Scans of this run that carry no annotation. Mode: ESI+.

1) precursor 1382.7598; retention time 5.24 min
211.1461 <0.48>
226.1197 <0.84>
244.1644 <0.40>
410.2385 <0.98>
453.2506 <0.58>
480.3118 <0.41>
566.3279 <0.68>
578.2943 <0.82>
776.4665 <0.40>
1167.6035 <0.54>
1284.6949 <0.43>
1363.7209 <0.93>
1364.7305 <1.00>
1365.7290 <0.43>

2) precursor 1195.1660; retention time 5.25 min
183.1487 <0.50>
211.1442 <0.44>
226.1179 <1.00>
268.1287 <0.60>
286.1396 <0.71>
371.2289 <0.29>
381.2119 <0.40>
399.2252 <0.53>
436.2564 <0.50>
511.2817 <0.28>
598.2969 <0.32>
624.3701 <0.38>
1059.6241 <0.32>
1060.6121 <0.25>

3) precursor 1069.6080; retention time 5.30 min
183.1488 <0.49>
198.1209 <0.23>
211.1441 <0.47>
226.1203 <1.00>
260.1042 <0.25>
323.1704 <0.35>
327.1667 <0.19>
354.1767 <0.24>
436.2543 <0.50>
453.2434 <0.18>
470.2426 <0.19>
511.2863 <0.25>
598.3011 <0.26>
624.3729 <0.37>

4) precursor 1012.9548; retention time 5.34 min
136.0767 <0.38>
169.0955 <0.25>
183.1497 <0.52>
198.1206 <0.34>
211.1425 <0.54>
226.1187 <1.00>
227.1215 <0.41>
245.1301 <0.36>
323.1653 <0.28>
339.2035 <0.27>
354.1770 <0.29>
410.2385 <0.23>
436.2571 <0.52>
453.2455 <0.26>

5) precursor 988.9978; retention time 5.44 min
115.0883 <0.18>
183.1490 <0.44>
211.1443 <0.74>
226.1186 <1.00>
227.1205 <0.16>
295.1811 <0.18>
323.1711 <0.35>
339.2032 <0.15>
354.1801 <0.20>
436.2559 <0.34>
453.2430 <0.16>
598.2972 <0.21>
624.3732 <0.33>
729.4018 <0.15>

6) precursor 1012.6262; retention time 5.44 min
101.0722 <0.24>
136.0734 <0.15>
183.1501 <0.57>
198.1229 <0.22>
211.1451 <0.54>
226.1179 <1.00>
268.1604 <0.18>
327.1661 <0.19>
453.2392 <0.19>
533.3035 <0.19>
598.3082 <0.15>
624.3861 <0.22>
685.3769 <0.16>
697.3652 <0.28>

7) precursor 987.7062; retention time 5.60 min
169.1346 <0.16>
183.1494 <0.36>
211.1432 <0.28>
217.1436 <0.19>
226.1186 <1.00>
245.1244 <0.22>
323.1713 <0.30>
354.1731 <0.20>
511.2942 <0.23>
598.3033 <0.17>
624.3708 <0.17>
626.3800 <0.29>
631.8835 <0.18>
640.3818 <0.27>

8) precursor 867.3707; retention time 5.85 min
146.0900 <0.06>
183.1510 <0.07>
200.1446 <0.11>
226.1172 <0.11>
233.1242 <0.06>
273.1019 <0.07>
382.9187 <0.06>
453.1662 <1.00>
454.1691 <0.23>
455.1779 <0.15>
547.7339 <0.08>
576.8080 <0.06>
579.3409 <0.07>
830.4448 <0.06>

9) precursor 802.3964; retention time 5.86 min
152.0703 <0.06>
220.0364 <0.37>
268.0574 <0.09>
286.0700 <0.04>
337.2739 <1.00>
338.2752 <0.23>
430.1048 <0.04>
431.1166 <0.05>
448.1173 <0.03>
466.1317 <0.05>
467.1399 <0.02>
556.3066 <0.09>
557.3040 <0.03>
604.3258 <0.03>

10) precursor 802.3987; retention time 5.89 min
220.0356 <0.31>
250.0502 <0.02>
268.0581 <0.08>
269.0599 <0.02>
305.0047 <0.03>
335.0664 <0.02>
337.2738 <1.00>
338.2783 <0.15>
339.2802 <0.04>
466.1346 <0.04>
556.3021 <0.15>
557.3090 <0.04>
586.3109 <0.03>
766.3846 <0.02>

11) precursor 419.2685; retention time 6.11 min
211.1008 <0.10>
229.1098 <0.18>
247.1206 <0.60>
248.1251 <0.05>
265.1312 <1.00>
266.1352 <0.09>
283.1424 <0.12>
284.1447 <0.02>
419.2671 <0.03>

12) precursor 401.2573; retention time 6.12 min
211.0992 <0.11>
212.0994 <0.02>
229.1107 <0.20>
230.1119 <0.02>
247.1214 <0.61>
248.1255 <0.07>
249.1548 <0.08>
250.1570 <0.02>
265.1318 <1.00>
266.1348 <0.06>
267.1376 <0.03>
283.1405 <0.09>
284.1396 <0.02>

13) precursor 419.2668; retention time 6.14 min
211.1008 <0.10>
229.1120 <0.16>
247.1209 <0.55>
248.1246 <0.06>
265.1317 <1.00>
266.1361 <0.08>
267.1373 <0.05>
283.1415 <0.10>
284.1418 <0.02>
419.2687 <0.06>

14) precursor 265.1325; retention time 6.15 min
82.9811 <0.03>
107.0523 <0.03>
153.0278 <0.03>
190.8203 <0.02>
205.0745 <0.03>
211.0983 <0.11>
212.0999 <0.04>
213.0906 <0.03>
221.0388 <0.03>
229.1112 <0.25>
247.1231 <0.51>
247.2092 <0.03>
248.1243 <0.09>
265.1311 <1.00>

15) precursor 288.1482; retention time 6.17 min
126.9529 <0.08>
147.0359 <0.06>
150.9735 <0.06>
211.1033 <0.14>
228.9774 <0.07>
229.1056 <0.18>
230.1185 <0.06>
233.0716 <0.08>
247.1222 <0.87>
248.1255 <0.08>
265.1304 <1.00>
266.1336 <0.22>
271.0903 <0.06>
283.1541 <0.11>

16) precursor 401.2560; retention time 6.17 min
189.0575 <0.07>
209.0285 <0.07>
211.1032 <0.13>
229.1149 <0.14>
231.1462 <0.06>
247.1216 <0.59>
249.2496 <0.07>
265.1312 <1.00>
266.1340 <0.08>
266.1546 <0.06>
266.9666 <0.06>
283.1423 <0.09>
309.1709 <0.10>
360.2132 <0.06>

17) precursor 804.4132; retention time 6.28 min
152.0698 <0.22>
170.0824 <0.08>
188.0898 <0.17>
250.0509 <0.07>
339.2889 <1.00>
340.2933 <0.27>
480.3057 <0.08>
540.3080 <0.10>
558.3173 <0.72>
559.3194 <0.20>
560.3153 <0.13>
588.3191 <0.14>
606.3301 <0.08>
804.4131 <0.07>

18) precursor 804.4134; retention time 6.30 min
140.0718 <0.08>
152.0702 <0.13>
220.0394 <0.10>
294.0699 <0.08>
339.2902 <1.00>
340.2897 <0.27>
480.3138 <0.06>
497.5042 <0.05>
540.3038 <0.15>
558.3160 <0.77>
559.3183 <0.35>
588.3290 <0.23>
606.3325 <0.06>
804.4091 <0.10>

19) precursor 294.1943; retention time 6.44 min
98.9752 <0.10>
112.0273 <0.07>
131.0002 <0.26>
149.0111 <0.47>
167.0224 <0.69>
223.0476 <0.30>
239.1317 <0.26>
240.1365 <0.09>
257.1434 <0.40>
257.2122 <0.13>
258.1450 <0.11>
275.1525 <1.00>
276.1522 <0.22>
279.1487 <0.08>

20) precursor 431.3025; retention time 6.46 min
112.0277 <0.24>
131.0023 <0.32>
149.0123 <0.44>
167.0226 <0.71>
203.1107 <0.36>
223.0486 <1.00>
239.1310 <0.25>
257.1436 <0.27>
275.1529 <0.92>
293.1613 <0.34>
294.1953 <0.34>
331.1794 <0.51>
332.1835 <0.13>
349.1902 <0.64>

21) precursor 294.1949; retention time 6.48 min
112.0256 <0.05>
112.9911 <0.12>
131.0016 <0.36>
149.0123 <0.25>
167.0229 <0.26>
183.1752 <0.07>
197.0300 <0.04>
223.0493 <0.10>
233.0724 <0.05>
239.1300 <0.19>
247.1261 <0.05>
257.1427 <0.28>
275.1531 <1.00>
276.1554 <0.07>

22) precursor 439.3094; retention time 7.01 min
201.1819 <0.03>
239.1323 <0.12>
240.1389 <0.03>
257.1419 <0.28>
258.1440 <0.08>
275.1531 <1.00>
276.1565 <0.17>
277.1542 <0.03>
278.1498 <0.03>
281.2529 <0.02>
293.1620 <0.31>
294.1650 <0.05>
311.1766 <0.07>
340.0017 <0.02>

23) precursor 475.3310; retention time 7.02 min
239.1319 <0.16>
257.1420 <0.18>
258.1444 <0.03>
275.1523 <1.00>
275.3101 <0.02>
276.1564 <0.14>
293.1645 <0.46>
294.1658 <0.05>
311.1740 <0.03>
311.2285 <0.02>
439.3020 <0.03>
457.3118 <0.02>
473.3394 <0.03>

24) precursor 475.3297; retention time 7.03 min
149.0123 <0.02>
239.1347 <0.05>
257.1423 <0.17>
258.1430 <0.04>
275.1523 <1.00>
276.1542 <0.11>
293.1648 <0.34>
294.1705 <0.07>
311.1765 <0.04>
457.3228 <0.04>

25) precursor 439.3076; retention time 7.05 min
140.0690 <0.04>
201.1880 <0.02>
202.0998 <0.02>
239.1304 <0.18>
257.1417 <0.29>
258.1464 <0.05>
275.1528 <1.00>
276.1558 <0.16>
293.1236 <0.03>
293.1620 <0.44>
294.1708 <0.04>
311.1776 <0.09>
354.1990 <0.03>
364.1682 <0.02>

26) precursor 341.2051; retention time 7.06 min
116.9696 <0.18>
130.9798 <0.07>
148.9608 <0.07>
162.9740 <0.07>
170.9929 <0.10>
239.1320 <0.19>
240.1334 <0.08>
257.1400 <0.22>
258.1476 <0.10>
273.1387 <0.09>
275.1513 <1.00>
276.1596 <0.07>
293.1621 <0.35>
341.2041 <0.35>

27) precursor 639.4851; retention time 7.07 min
239.1304 <0.09>
240.1346 <0.04>
245.1502 <0.04>
257.1440 <0.20>
275.1520 <1.00>
276.1546 <0.07>
293.1653 <0.41>
311.1684 <0.06>
341.2047 <0.24>
342.2058 <0.05>
365.0823 <0.04>
457.3105 <0.05>
475.3307 <0.10>
513.2311 <0.05>

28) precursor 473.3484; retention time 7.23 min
112.0292 <0.13>
131.0013 <0.23>
149.0112 <0.21>
167.0209 <0.37>
217.1259 <0.54>
223.0492 <0.72>
267.1628 <0.19>
285.1752 <0.45>
285.2409 <0.14>
303.1840 <1.00>
321.1960 <0.17>
322.2223 <0.58>
359.2106 <0.51>
377.2192 <0.48>

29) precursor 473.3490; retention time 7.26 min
112.0282 <0.33>
149.0125 <0.60>
217.1263 <0.71>
223.0488 <1.00>
267.1641 <0.30>
285.1763 <0.41>
303.1842 <0.91>
304.1854 <0.26>
321.1927 <0.22>
322.2278 <0.49>
322.7262 <0.29>
359.2122 <0.59>
377.2195 <0.57>
473.3491 <0.28>

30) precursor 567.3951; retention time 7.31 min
265.1465 <0.13>
267.1629 <0.12>
283.1576 <0.32>
285.1721 <0.32>
285.2393 <0.08>
301.1699 <0.52>
302.1708 <0.09>
303.1841 <1.00>
304.1877 <0.20>
321.1964 <0.21>
326.2041 <0.07>
329.2025 <0.16>
341.1983 <0.07>
567.3892 <0.22>

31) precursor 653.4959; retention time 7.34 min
138.1453 <0.05>
309.1596 <0.05>
321.1934 <0.06>
322.2387 <0.04>
325.2340 <1.00>
326.2345 <0.24>
327.2410 <0.07>
351.2523 <0.83>
352.2526 <0.21>
353.1721 <0.06>
359.2032 <0.04>
401.7631 <0.04>
622.0176 <0.08>
649.0027 <0.05>

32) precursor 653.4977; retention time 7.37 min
267.1521 <0.07>
282.9612 <0.07>
293.1739 <0.07>
310.0837 <0.06>
323.2648 <0.07>
325.2323 <1.00>
326.2340 <0.09>
338.2039 <0.10>
349.2369 <0.10>
351.2498 <0.79>
353.1696 <0.06>
353.1925 <0.07>
365.1298 <0.07>
440.9892 <0.08>

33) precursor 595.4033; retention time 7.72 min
301.1445 <0.02>
301.2011 <0.02>
317.1790 <0.64>
317.2247 <0.02>
318.1815 <0.13>
319.1631 <0.06>
320.1594 <0.02>
335.1907 <1.00>
336.1912 <0.20>
336.2683 <0.02>
337.1692 <0.07>
337.2035 <0.03>
339.1660 <0.03>

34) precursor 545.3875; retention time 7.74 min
140.0632 <0.03>
303.1866 <0.02>
317.1791 <0.73>
318.1805 <0.14>
319.1819 <0.03>
335.1897 <1.00>
336.1937 <0.13>
337.2051 <0.05>
353.2019 <0.04>

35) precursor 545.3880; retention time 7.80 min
167.0230 <0.02>
185.0184 <0.03>
317.1798 <0.79>
318.1802 <0.15>
335.1897 <1.00>
336.1921 <0.24>
338.0029 <0.02>
353.1982 <0.03>
354.1804 <0.03>
355.2139 <0.04>
357.9404 <0.02>
378.2156 <0.02>
405.2593 <0.02>
518.9785 <0.03>

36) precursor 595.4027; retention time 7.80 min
95.0869 <0.05>
283.1362 <0.05>
303.1867 <0.05>
317.1781 <0.78>
318.1843 <0.14>
319.1554 <0.04>
319.1853 <0.04>
329.1976 <0.04>
335.1901 <1.00>
336.1925 <0.15>
337.1671 <0.05>
337.1921 <0.10>
368.1185 <0.04>
395.1524 <0.04>

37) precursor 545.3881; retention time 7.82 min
125.0280 <0.04>
158.9626 <0.03>
234.0109 <0.03>
246.9205 <0.03>
257.0855 <0.03>
317.1789 <0.63>
317.2253 <0.04>
318.1871 <0.08>
319.1667 <0.05>
335.1900 <1.00>
335.2559 <0.04>
336.1951 <0.12>
337.1755 <0.04>
358.2018 <0.04>

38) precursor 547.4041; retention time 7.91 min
293.1786 <0.21>
311.1893 <1.00>
312.1921 <0.22>
313.2254 <0.02>
329.1354 <0.02>
329.2000 <0.95>
330.2054 <0.13>
331.2246 <0.03>
352.2247 <0.04>

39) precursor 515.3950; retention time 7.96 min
112.0254 <0.29>
131.0028 <0.24>
167.0237 <0.31>
223.0483 <1.00>
231.1417 <0.83>
295.1936 <0.30>
313.2041 <0.34>
331.2151 <0.79>
332.2200 <0.20>
350.2556 <0.72>
350.7590 <0.18>
369.2346 <0.19>
387.2427 <0.62>
405.2482 <0.34>

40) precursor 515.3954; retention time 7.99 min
112.0287 <0.28>
131.0015 <0.23>
149.0126 <0.25>
167.0210 <0.27>
223.0486 <0.68>
231.1417 <0.61>
295.1976 <0.17>
313.2050 <0.31>
331.2166 <1.00>
332.2172 <0.20>
350.2566 <0.87>
350.7561 <0.28>
387.2392 <0.74>
405.2491 <0.36>

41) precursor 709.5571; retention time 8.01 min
184.0720 <0.04>
353.2658 <1.00>
354.2691 <0.20>
355.2720 <0.05>
363.2620 <0.02>
363.7656 <0.03>
379.2820 <0.80>
380.2859 <0.15>
381.2872 <0.03>

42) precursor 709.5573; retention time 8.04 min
184.0720 <0.05>
343.1918 <0.03>
353.2659 <1.00>
354.2683 <0.21>
355.2732 <0.03>
361.2086 <0.02>
377.2681 <0.02>
379.2815 <0.75>
380.2841 <0.22>
381.2866 <0.03>

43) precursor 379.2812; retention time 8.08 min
151.0096 <0.06>
157.0187 <0.11>
174.9900 <0.14>
189.0034 <0.24>
191.0036 <0.11>
204.0780 <0.12>
225.0667 <0.08>
267.0956 <0.06>
336.1670 <0.10>
337.2066 <0.10>
340.2442 <0.06>
351.1673 <0.07>
359.1216 <0.08>
379.2861 <1.00>

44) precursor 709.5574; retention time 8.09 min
353.2654 <0.43>
354.2692 <0.08>
379.2816 <1.00>
380.2852 <0.23>
381.2878 <0.02>

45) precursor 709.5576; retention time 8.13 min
184.0732 <0.03>
353.2661 <0.43>
354.2686 <0.11>
379.2810 <1.00>
380.2840 <0.24>
381.2874 <0.04>

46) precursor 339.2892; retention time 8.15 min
142.9834 <0.18>
143.0002 <0.19>
156.9833 <0.16>
157.0150 <0.25>
158.9953 <0.17>
165.0217 <0.20>
170.9934 <0.38>
174.9915 <0.20>
189.0050 <0.36>
191.0045 <0.23>
199.0132 <0.20>
203.0184 <0.17>
213.0201 <0.16>
337.2019 <1.00>

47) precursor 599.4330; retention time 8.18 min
319.1956 <0.27>
320.2002 <0.04>
321.2016 <0.02>
321.2246 <0.04>
337.2045 <1.00>
338.2085 <0.20>
339.2115 <0.03>
355.2136 <0.17>
356.2170 <0.06>
357.2378 <0.02>

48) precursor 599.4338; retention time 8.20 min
304.2180 <0.03>
319.1949 <0.29>
320.2010 <0.05>
334.1603 <0.02>
337.2043 <1.00>
338.2078 <0.18>
339.2110 <0.03>
339.2992 <0.04>
349.1367 <0.02>
355.2149 <0.21>
356.2207 <0.03>
541.3836 <0.02>

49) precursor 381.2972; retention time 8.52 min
142.9990 <0.21>
145.0137 <0.25>
157.0162 <0.21>
167.0368 <0.32>
170.9939 <0.38>
171.0325 <0.26>
174.9891 <0.51>
176.9847 <0.19>
185.0098 <1.00>
187.0050 <0.34>
189.0060 <0.82>
191.0032 <0.22>
199.0261 <0.48>
203.0216 <0.57>

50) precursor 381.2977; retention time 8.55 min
130.9996 <0.52>
132.9942 <0.31>
149.0107 <0.29>
153.0203 <0.36>
167.0361 <0.36>
170.9950 <0.66>
174.9896 <0.89>
176.9845 <0.28>
181.0509 <0.29>
185.0118 <0.79>
189.0048 <1.00>
191.0022 <0.39>
199.0261 <0.70>
203.0227 <0.29>

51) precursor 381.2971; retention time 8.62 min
130.9998 <0.37>
140.9854 <0.31>
149.0105 <0.55>
153.0210 <0.29>
157.0145 <0.42>
170.9942 <0.66>
171.0318 <0.28>
174.9885 <0.88>
185.0107 <0.96>
189.0054 <0.94>
191.0031 <0.37>
199.0256 <0.63>
203.0190 <0.55>
381.2997 <1.00>

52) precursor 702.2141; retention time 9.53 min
184.0727 <0.60>
223.0630 <0.32>
225.0408 <0.19>
281.0507 <0.15>
285.0113 <0.24>
299.0619 <0.45>
341.0147 <0.11>
355.0697 <1.00>
356.0703 <0.30>
357.0689 <0.13>
359.0288 <0.45>
360.0262 <0.20>
371.1003 <0.18>
429.0886 <0.24>

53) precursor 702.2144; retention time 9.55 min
184.0730 <0.65>
223.0633 <0.40>
225.0419 <0.36>
281.0501 <0.14>
285.0100 <0.35>
299.0612 <0.59>
300.0609 <0.14>
355.0717 <1.00>
356.0732 <0.25>
357.0652 <0.16>
359.0262 <0.58>
360.0316 <0.17>
371.1028 <0.19>
429.0898 <0.16>

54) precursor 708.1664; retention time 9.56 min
184.0729 <1.00>
185.0796 <0.26>
186.0808 <0.11>
300.0584 <0.21>
301.0540 <0.08>
356.0728 <0.11>
357.0686 <0.17>
358.0634 <0.12>
359.0288 <0.09>
359.0676 <0.11>
361.0218 <0.09>
362.0271 <0.12>
366.1419 <0.08>
708.1684 <0.27>

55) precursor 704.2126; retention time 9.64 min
184.0724 <1.00>
223.0640 <0.18>
224.0626 <0.14>
281.0480 <0.10>
285.0150 <0.21>
299.0631 <0.30>
339.2952 <0.12>
355.0719 <0.47>
356.0690 <0.12>
359.0279 <0.16>
360.0342 <0.16>
371.1046 <0.16>
374.0958 <0.12>
429.0920 <0.11>

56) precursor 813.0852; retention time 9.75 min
117.0934 <0.05>
157.0998 <0.06>
157.1206 <0.05>
175.1305 <0.13>
184.0730 <1.00>
185.0743 <0.08>
291.2149 <0.05>
389.2476 <0.11>
390.2614 <0.07>
447.3015 <0.08>
505.3301 <0.06>
506.3295 <0.06>
563.3791 <0.08>
679.4451 <0.07>

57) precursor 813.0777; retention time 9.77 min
115.0744 <0.07>
175.1325 <0.09>
184.0738 <1.00>
185.0743 <0.12>
233.1753 <0.17>
292.2171 <0.08>
389.2467 <0.11>
447.2957 <0.09>
448.2931 <0.09>
563.3780 <0.10>
564.3776 <0.07>
621.4170 <0.10>
679.4645 <0.16>
795.5640 <0.10>

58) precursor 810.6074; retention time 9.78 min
157.1210 <0.09>
175.1333 <0.15>
184.0723 <1.00>
214.1323 <0.05>
233.1728 <0.14>
371.2446 <0.07>
389.2529 <0.08>
447.2893 <0.11>
448.2946 <0.06>
505.3329 <0.08>
563.3801 <0.06>
621.4142 <0.12>
677.4550 <0.05>
679.4510 <0.06>

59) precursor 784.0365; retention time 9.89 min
87.0430 <0.07>
117.0930 <0.04>
159.1421 <0.05>
184.0747 <1.00>
185.0805 <0.04>
359.1997 <0.04>
417.2427 <0.05>
475.2943 <0.09>
533.3285 <0.10>
591.3709 <0.09>
649.4127 <0.10>
707.0416 <0.04>
707.4553 <0.06>
766.4937 <0.05>

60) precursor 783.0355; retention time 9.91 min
87.0480 <0.09>
117.0871 <0.11>
145.0811 <0.08>
157.1219 <0.08>
175.1346 <0.10>
184.0742 <1.00>
185.0722 <0.11>
203.1232 <0.13>
417.2473 <0.10>
475.2874 <0.09>
533.3272 <0.15>
534.3463 <0.12>
591.3727 <0.13>
649.4155 <0.12>

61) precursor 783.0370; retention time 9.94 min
99.0822 <0.09>
101.0972 <0.11>
115.0769 <0.09>
175.1321 <0.13>
184.0735 <1.00>
300.0610 <0.10>
313.1952 <0.08>
417.2457 <0.27>
476.2922 <0.09>
533.3332 <0.09>
534.3315 <0.12>
591.3825 <0.14>
599.5000 <0.10>
765.4979 <0.10>

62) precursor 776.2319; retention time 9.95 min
223.0640 <0.35>
225.0439 <0.19>
281.0497 <0.14>
285.0101 <0.27>
299.0620 <0.48>
300.0638 <0.22>
341.0182 <0.15>
355.0686 <1.00>
356.0717 <0.27>
357.0719 <0.25>
359.0311 <0.35>
371.1025 <0.23>
373.0817 <0.16>
429.0872 <0.21>

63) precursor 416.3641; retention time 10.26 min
122.0742 <0.05>
123.0814 <0.08>
137.0706 <0.04>
149.1027 <0.04>
150.0670 <0.21>
151.0754 <1.00>
152.0809 <0.18>
161.0094 <0.05>
163.0728 <0.04>
177.0880 <0.07>
191.1063 <0.30>
192.1099 <0.04>
205.1201 <0.09>
416.3633 <0.25>

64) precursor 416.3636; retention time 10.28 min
107.0491 <0.04>
123.0806 <0.05>
145.1000 <0.04>
149.0949 <0.07>
150.0662 <0.22>
151.0750 <1.00>
152.0794 <0.18>
164.0836 <0.04>
165.0923 <0.06>
177.0949 <0.09>
191.1065 <0.31>
192.1075 <0.06>
205.1236 <0.05>
416.3633 <0.17>

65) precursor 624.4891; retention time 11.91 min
109.1026 <0.06>
189.0053 <0.05>
199.0253 <0.06>
313.2750 <0.06>
339.2829 <0.04>
355.1925 <0.04>
415.9762 <0.04>
455.9793 <0.06>
477.9857 <0.09>
511.2937 <0.04>
540.0085 <0.17>
558.0052 <0.04>
622.0295 <1.00>
622.1951 <0.03>

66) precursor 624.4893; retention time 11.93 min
195.0750 <0.02>
291.9448 <0.02>
313.2722 <0.07>
331.9599 <0.03>
393.9720 <0.05>
413.9812 <0.03>
475.9943 <0.05>
477.9875 <0.04>
478.9953 <0.03>
540.0024 <0.11>
541.0112 <0.06>
558.0170 <0.07>
577.5195 <0.03>
622.0296 <1.00>

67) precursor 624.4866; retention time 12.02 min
313.2741 <0.03>
393.9733 <0.02>
413.9726 <0.02>
415.9722 <0.04>
475.9917 <0.02>
477.9911 <0.06>
540.0063 <0.14>
541.0132 <0.03>
558.0237 <0.04>
622.0290 <1.00>

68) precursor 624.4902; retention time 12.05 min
393.9700 <0.03>
455.9844 <0.03>
475.9935 <0.03>
477.9908 <0.05>
540.0059 <0.10>
558.0173 <0.04>
622.0288 <1.00>

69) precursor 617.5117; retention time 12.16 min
140.0668 <0.07>
254.8907 <0.04>
266.8312 <0.04>
280.8898 <0.06>
281.0328 <0.04>
313.2758 <0.05>
322.8086 <0.04>
342.8138 <0.04>
393.9601 <0.04>
400.8080 <0.04>
433.9855 <0.04>
493.9886 <0.04>
539.9948 <0.08>
617.5127 <1.00>

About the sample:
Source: Homo sapiens
Mass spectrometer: maXis
This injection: method: positive ESI, C18 RP-UPLC, maXis Impact, 5 uL injection; extract: methanol-water (4:1); material: breast milk; clinical group: healthy
Repository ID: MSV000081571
